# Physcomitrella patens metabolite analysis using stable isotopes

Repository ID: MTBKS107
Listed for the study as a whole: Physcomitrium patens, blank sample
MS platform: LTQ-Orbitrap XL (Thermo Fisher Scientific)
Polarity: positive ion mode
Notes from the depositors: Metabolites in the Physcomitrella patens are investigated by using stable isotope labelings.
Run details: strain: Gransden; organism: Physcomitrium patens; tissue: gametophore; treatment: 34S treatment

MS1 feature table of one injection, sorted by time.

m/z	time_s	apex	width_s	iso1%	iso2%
284.099	787	4.8e4	10	-	-
385.134	787	4.5e4	17	13	-
430.192	787	3.9e4	17	19	-
402.161	790	1.2e5	17	16	-
328.160	790	5.5e4	17	14	-
367.124	790	2.1e4	17	-	-
187.135	792	1.3e5	10	18	-
367.117	792	9.9e4	12	15	81
188.133	792	6.3e4	10	-	-
177.647	792	1.9e4	10	-	-
268.061	795	4.7e4	293	-	-
258.145	795	3.6e4	13	-	-
664.268	795	3.4e4	15	24	-
298.113	797	6.1e4	15	11	-
326.145	797	3.4e4	15	-	-
353.138	797	3.4e4	13	-	-
355.134	797	2.9e4	13	-	-
311.281	800	1.1e5	10	19	-
163.133	800	4.0e4	190	-	-
156.144	800	3.8e4	10	-	-
172.658	800	2.5e4	8	31	-
628.791	800	2.3e4	10	-	-
178.028	800	1.8e4	226	-	-
297.265	802	5.7e4	10	-	-
149.136	802	3.0e4	10	-	-
312.165	805	1.3e5	12	14	-
204.027	805	6.0e4	322	7	-
267.108	805	5.9e4	12	-	-
171.149	807	1.2e5	50	-	-
250.051	807	1.0e5	295	-	-
172.956	807	3.9e4	605	-	-
189.123	807	2.4e4	12	-	-
302.069	810	1.4e5	12	-	-
304.065	810	9.6e4	10	10	-
276.970	810	5.7e4	443	-	-
494.198	812	9.6e4	12	21	-
362.156	812	3.6e4	15	-	-
237.087	812	3.0e4	12	-	-
232.027	812	1.7e4	12	-	-
306.101	815	1.4e5	10	-	-
188.092	815	1.3e5	10	8	-
196.154	815	5.8e4	15	8	-
233.150	815	5.8e4	12	-	-
151.096	815	3.1e4	20	-	-
181.073	815	2.0e4	12	-	-
172.659	817	7.3e4	10	-	-
420.096	817	3.1e4	15	19	72
351.122	820	5.1e4	15	16	83
203.082	820	5.0e4	12	-	-
328.160	820	3.9e4	12	-	-
376.160	822	8.8e4	12	18	-
279.108	822	7.3e4	12	-	-
296.134	822	5.0e4	12	-	-
297.138	822	3.9e4	12	-	-
261.097	822	3.6e4	12	-	-
169.050	822	1.9e4	15	-	-
460.203	825	3.1e4	10	-	-
323.117	825	2.8e4	17	18	14
433.193	827	4.9e4	13	16	-
297.118	827	3.1e4	10	-	-
180.990	827	1.7e4	307	-	-
199.975	830	7.4e4	131	5	-
350.135	830	5.3e4	18	16	-
429.187	830	2.5e4	13	-	-
343.253	830	2.4e4	10	-	-
472.149	832	3.2e4	13	-	-
400.181	832	2.9e4	13	-	-
474.144	832	2.4e4	13	-	-
485.180	835	2.9e4	10	-	-
186.076	835	2.3e4	12	-	-
231.134	835	2.1e4	10	-	-
422.092	837	2.0e4	14	-	-
253.082	839	5.7e4	9	-	-
375.285	839	2.0e4	17	-	-
195.084	839	1.7e4	13	-	-
199.975	842	7.2e4	461	-	-
377.282	842	3.2e4	19	-	-
411.252	842	3.2e4	19	-	-
438.271	842	3.0e4	19	24	-
188.640	842	2.3e4	17	-	-
316.202	844	1.9e4	19	20	-
772.299	846	3.6e4	10	31	-
727.283	846	3.2e4	8	56	-
386.653	846	2.3e4	8	-	-
189.141	848	2.1e4	17	-	-
119.070	850	1.2e5	9	-	-
578.266	850	1.1e5	9	24	-
188.538	850	9.0e4	9	15	-
655.392	850	7.2e4	9	30	-
328.199	850	4.3e4	9	-	-
335.042	850	4.2e4	9	-	-
376.069	850	3.6e4	9	-	-
234.097	850	3.3e4	11	-	-
101.060	850	3.0e4	13	-	-
371.019	850	2.9e4	11	-	-
334.035	850	2.8e4	9	-	-
615.159	850	2.8e4	9	-	-
381.048	850	2.7e4	9	-	-
375.061	850	2.6e4	9	-	-
303.105	850	2.5e4	11	-	-
305.081	850	2.1e4	9	-	-
351.600	850	1.9e4	11	-	-
625.743	850	1.8e4	9	-	-
561.239	850	1.8e4	9	-	-
286.140	850	1.8e4	15	-	-
351.087	850	1.7e4	9	-	-
189.145	852	4.0e4	13	-	-
526.177	852	3.3e4	8	-	-
302.186	852	2.0e4	19	-	-
480.171	854	2.1e4	9	-	-
365.128	854	1.9e4	11	-	-
337.113	856	3.0e4	9	-	-
190.071	856	2.9e4	38	-	-
355.124	856	2.1e4	9	-	-
149.045	859	1.0e5	46	4	7
386.129	859	5.0e4	11	15	22
385.172	859	2.4e4	16	-	-
167.055	859	1.9e4	121	-	-
171.149	861	1.2e5	35	-	-
323.107	861	6.1e4	10	11	-
321.112	861	6.0e4	10	-	-
170.652	861	2.4e4	8	-	-
323.127	863	3.5e4	8	-	-
356.192	863	3.5e4	9	-	-
203.543	863	2.8e4	9	-	-
325.123	863	2.3e4	10	-	-
311.134	865	6.4e4	9	13	-
149.081	865	3.9e4	9	-	-
179.161	865	2.7e4	9	-	-
635.423	866	1.7e4	7	49	-
361.273	868	5.7e4	17	21	34
527.245	868	3.8e4	7	-	-
469.327	868	3.0e4	17	15	-
179.663	868	2.2e4	15	-	-
524.377	868	1.9e4	15	32	-
497.349	868	1.9e4	17	-	-
100.112	869	7.5e4	8	-	-
163.148	869	5.2e4	8	-	-
335.042	869	5.0e4	10	11	-
188.538	869	4.8e4	10	-	-
381.048	869	2.6e4	10	-	-
163.158	869	2.4e4	21	-	-
326.305	869	2.3e4	17	-	-
375.061	869	1.9e4	10	-	-
163.163	869	1.8e4	15	-	-
224.176	869	1.8e4	17	-	-
625.743	871	9.7e4	8	58	-
281.123	871	8.8e4	10	11	-
325.289	871	8.2e4	15	-	-
101.060	871	7.0e4	10	-	-
605.412	871	4.3e4	10	26	-
578.266	871	3.8e4	8	-	-
325.314	871	3.0e4	10	-	-
325.276	871	2.9e4	17	17	-
163.159	871	2.8e4	7	-	-
163.146	871	2.7e4	12	-	-
325.281	871	2.3e4	17	21	-
561.239	871	2.2e4	7	-	-
371.019	871	2.0e4	12	-	-
619.392	871	1.9e4	8	30	-
303.210	871	1.8e4	7	-	-
615.159	871	1.7e4	7	-	-
312.129	873	9.5e4	8	14	-
322.113	873	8.5e4	8	10	-
340.160	873	3.2e4	7	-	-
350.145	873	3.0e4	8	-	-
368.155	873	2.0e4	7	-	-
249.061	873	1.9e4	8	-	-
144.048	875	1.2e5	9	-	-
181.073	875	5.9e4	9	20	-
361.139	875	3.2e4	9	-	-
163.141	875	1.8e4	10	-	-
325.265	875	1.7e4	13	-	-
325.328	875	1.7e4	13	-	-
442.138	876	1.4e5	9	16	75
252.207	876	1.3e5	15	14	-
266.223	876	1.2e5	17	18	-
210.160	876	1.1e5	17	14	-
388.292	876	1.0e5	17	20	-
496.346	876	8.0e4	17	-	-
163.651	876	7.9e4	17	-	-
238.228	876	3.7e4	17	18	-
479.187	876	2.8e4	9	-	-
370.134	876	2.7e4	10	-	-
163.655	876	2.1e4	15	-	-
163.154	878	1.2e5	16	14	-
326.294	878	8.6e4	17	26	-
325.309	878	3.1e4	19	-	-
493.130	878	2.2e4	9	-	-
325.315	878	2.1e4	7	-	-
325.272	878	2.1e4	11	-	-
163.160	878	2.0e4	7	-	-
325.320	878	2.0e4	7	-	-
158.003	880	9.8e4	130	-	-
400.145	882	1.8e4	12	-	-
389.156	884	4.1e4	15	19	-
312.155	886	8.1e4	9	15	-
279.101	886	7.1e4	9	-	-
281.097	886	3.5e4	9	-	-
345.265	888	7.8e4	16	27	-
